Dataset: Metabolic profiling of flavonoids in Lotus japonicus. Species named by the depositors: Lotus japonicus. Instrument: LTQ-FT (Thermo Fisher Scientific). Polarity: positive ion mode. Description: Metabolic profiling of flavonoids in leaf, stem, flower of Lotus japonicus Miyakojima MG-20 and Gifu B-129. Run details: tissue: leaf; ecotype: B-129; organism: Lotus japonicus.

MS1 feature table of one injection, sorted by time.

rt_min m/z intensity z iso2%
5.78 660.7631 4.6e4 - -
5.78 546.8197 4.5e4 - -
5.78 796.7097 3.6e4 - -
5.78 714.7447 3.3e4 - -
5.78 828.6889 3.2e4 - -
5.78 744.7258 3.2e4 - -
5.78 433.8483 3.1e4 - -
5.78 601.7727 2.9e4 - -
5.78 286.9573 2.8e4 - -
5.78 578.7988 2.7e4 - -
5.78 912.6518 2.2e4 - -
5.78 662.7615 2.1e4 - -
5.78 620.7528 2.0e4 - -
5.80 544.8216 1.1e5 - -
5.80 460.8594 1.1e5 - -
5.80 408.8762 6.6e4 - -
5.80 302.9894 5.2e4 - -
5.80 378.8954 3.6e4 - -
5.80 462.8577 3.4e4 - -
5.80 349.8863 2.8e4 - -
5.80 294.9334 2.5e4 - -
5.80 746.8120 2.3e4 - -
5.80 265.9242 2.2e4 - -
5.80 494.8364 2.1e4 - -
5.81 370.9199 5.3e4 - -
5.81 578.8873 4.5e4 - -
5.81 546.9082 3.8e4 - -
5.81 462.9459 3.2e4 - -
5.81 324.9142 2.5e4 - -
5.83 341.0277 7.3e4 - -
5.83 378.9840 6.5e4 - -
5.83 494.9246 5.9e4 - -
5.83 664.9359 3.7e4 - -
5.84 288.1666 1.3e5 1 7
5.84 456.9684 9.5e4 - -
5.84 572.9096 4.8e4 - -
5.84 626.9796 3.8e4 - -
5.84 704.9642 3.6e4 - -
5.84 610.8659 3.2e4 - -
5.84 589.0232 3.1e4 - -
5.84 288.9560 2.4e4 - -
5.84 742.9208 2.2e4 - -
5.86 1139.6624 8.6e4 1 25
5.86 294.2651 6.9e4 - -
5.86 820.9051 2.4e4 - -
5.86 667.0076 2.3e4 - -
5.86 421.0103 2.0e4 - -
5.86 521.3378 2.0e4 - -
5.87 782.9491 4.7e4 - -
5.87 629.0514 3.4e4 - -
5.87 265.1154 2.2e4 - -
5.87 1030.9457 2.1e4 - -
5.89 258.1109 5.8e4 - -
5.89 296.2077 4.3e4 - -
5.89 469.3560 3.9e4 - -
5.89 433.0278 3.0e4 - -
5.89 744.9926 2.9e4 - -
5.89 432.0689 2.6e4 - -
5.89 992.9889 2.5e4 - -
5.89 518.9789 2.3e4 - -
5.89 381.0811 2.2e4 - -
5.90 252.2179 6.7e4 - -
5.90 707.0359 3.4e4 - -
5.90 481.0226 2.5e4 - -
5.90 643.0668 2.2e4 - -
5.90 483.0173 2.1e4 - -
5.92 296.0673 4.9e4 - -
5.92 271.1891 3.4e4 - -
5.94 506.1061 3.2e4 - -
5.95 380.0340 7.7e4 1 15
5.95 377.0432 4.0e4 - -
5.95 459.0316 3.3e4 - -
5.95 309.0596 2.1e4 - -
5.95 445.0522 2.0e4 - -
5.97 252.2180 7.3e4 1 -
5.98 296.2080 1.2e5 1 -
5.98 279.0487 3.7e4 - -
5.98 266.2337 3.2e4 - -
6.00 810.4203 4.4e4 2 -
6.00 396.2611 3.3e4 - -
6.00 360.1517 3.0e4 - -
6.00 344.1203 2.0e4 - -
6.01 609.2841 9.7e4 1 -
6.01 330.1409 9.4e4 - -
6.01 368.2660 6.8e4 1 -
6.01 300.1301 6.8e4 - -
6.01 324.1164 3.8e4 - -
6.01 358.1359 3.1e4 - -
6.01 326.2188 2.2e4 - -
6.01 504.1947 2.0e4 - -
6.03 1101.7049 2.2e4 1 -
6.12 324.1162 3.9e4 - -
6.14 389.1671 4.2e4 1 -
6.16 490.1790 1.2e5 1 2
6.16 295.1149 4.8e4 1 -
6.19 504.1950 1.2e5 1 2
6.19 324.1165 5.4e4 1 -
6.19 354.2139 4.6e4 1 -
6.19 393.0830 3.0e4 - -
6.19 282.1086 2.7e4 2 -
6.19 295.2685 2.1e4 - -
6.19 282.1100 2.1e4 2 -
6.19 252.2180 2.0e4 - -
6.21 455.1186 9.6e4 1 7
6.21 439.1445 2.4e4 - -
6.22 250.2104 3.3e4 - -
6.26 520.2264 7.9e4 1 -
6.26 310.2238 5.3e4 1 -
6.26 252.2180 4.6e4 - -
6.30 493.1196 2.2e4 1 102
6.33 714.2983 2.3e4 1 -
6.36 469.3561 4.4e4 - -
6.36 610.2150 2.7e4 1 91
6.38 322.2966 2.5e4 1 -
6.40 251.0772 2.1e4 - -
6.41 252.2180 8.6e4 - -
6.41 250.2104 5.3e4 1 10
6.41 266.2337 2.3e4 - -
6.44 271.1891 4.4e4 - -
6.44 395.0969 3.3e4 1 -
6.46 251.0772 2.7e4 - -
6.46 353.0860 2.5e4 - -
6.47 1189.4455 2.3e4 1 20
6.47 291.0698 2.3e4 - -
6.49 255.1084 2.8e4 - -
6.51 277.0905 4.3e4 - -
6.51 272.1351 4.2e4 - -
6.52 307.0439 5.7e4 - -
6.52 266.2337 5.0e4 1 -
6.52 286.1144 2.5e4 - -
6.54 287.1631 7.6e4 1 -
6.54 810.4205 6.5e4 2 -
6.54 271.1891 6.3e4 - -
6.54 255.1085 5.9e4 - -
6.54 295.2685 5.9e4 - -
6.54 272.1352 5.4e4 - -
6.54 814.9935 3.5e4 1 -
6.54 251.0772 3.1e4 - -
6.54 531.1924 2.8e4 - -
6.54 547.1663 2.4e4 - -
6.55 370.1725 1.2e5 1 -
6.55 816.9903 3.9e4 1 48
6.57 635.1835 4.3e4 - -
6.57 619.2093 3.4e4 - -
6.57 614.2537 2.1e4 - -
6.58 322.2238 1.2e5 1 -
6.60 800.3086 1.0e5 1 -
6.60 875.2778 7.6e4 2 -
6.60 1142.4303 3.2e4 1 -
6.62 1044.3908 1.1e5 - -
6.62 490.1791 1.1e5 1 -
6.62 1065.3206 9.8e4 1 18
6.62 1049.3465 7.7e4 - -
6.62 1046.8395 3.7e4 - -
6.62 1047.3398 2.2e4 - -
6.65 689.2154 2.4e4 - -
6.66 388.1832 1.0e5 1 -
6.66 505.1789 7.8e4 1 -
6.66 487.1682 7.2e4 1 -
6.66 527.1610 5.9e4 1 -
6.66 649.2214 5.0e4 1 -
6.66 667.2332 5.0e4 1 -
6.66 684.2598 3.2e4 1 -
6.66 705.1895 3.0e4 - -
6.66 289.0931 2.6e4 - -
6.66 342.1410 2.4e4 - -
6.66 730.3020 2.3e4 - -
6.66 361.1357 2.2e4 - -
6.68 543.1351 1.2e5 1 -
6.68 522.2055 1.2e5 1 -
6.68 1027.3642 6.2e4 1 15
6.68 523.1898 5.4e4 1 -
6.68 847.2988 3.4e4 1 -
6.70 864.3252 3.0e4 1 -
6.70 885.2550 2.9e4 - -
6.71 287.1631 7.8e4 - -
6.71 1045.3943 5.1e4 - -
6.71 446.1890 2.8e4 - -
6.71 869.2807 2.3e4 1 -
6.72 266.2337 7.3e4 - -
6.72 1046.3380 4.5e4 - -
6.72 1050.3499 3.0e4 1 -
6.74 252.2180 1.1e5 - -
6.74 533.1579 8.3e4 2 -
6.74 708.2297 6.9e4 - -
6.74 627.2380 6.0e4 1 -
6.74 302.1457 3.7e4 - -
6.76 704.2175 8.1e4 2 -
6.76 569.2320 6.0e4 1 -
6.76 362.0987 5.2e4 - -
6.76 285.1192 5.1e4 - -
6.76 665.1942 3.1e4 - -
6.76 675.2148 2.9e4 2 -
6.76 541.1442 2.1e4 - -
6.76 504.1550 2.0e4 - -
6.76 846.2748 2.0e4 2 -
6.77 287.1631 9.3e4 1 8
6.77 323.0753 5.3e4 - -
6.77 644.2649 3.2e4 - -
6.77 307.1014 2.3e4 - -
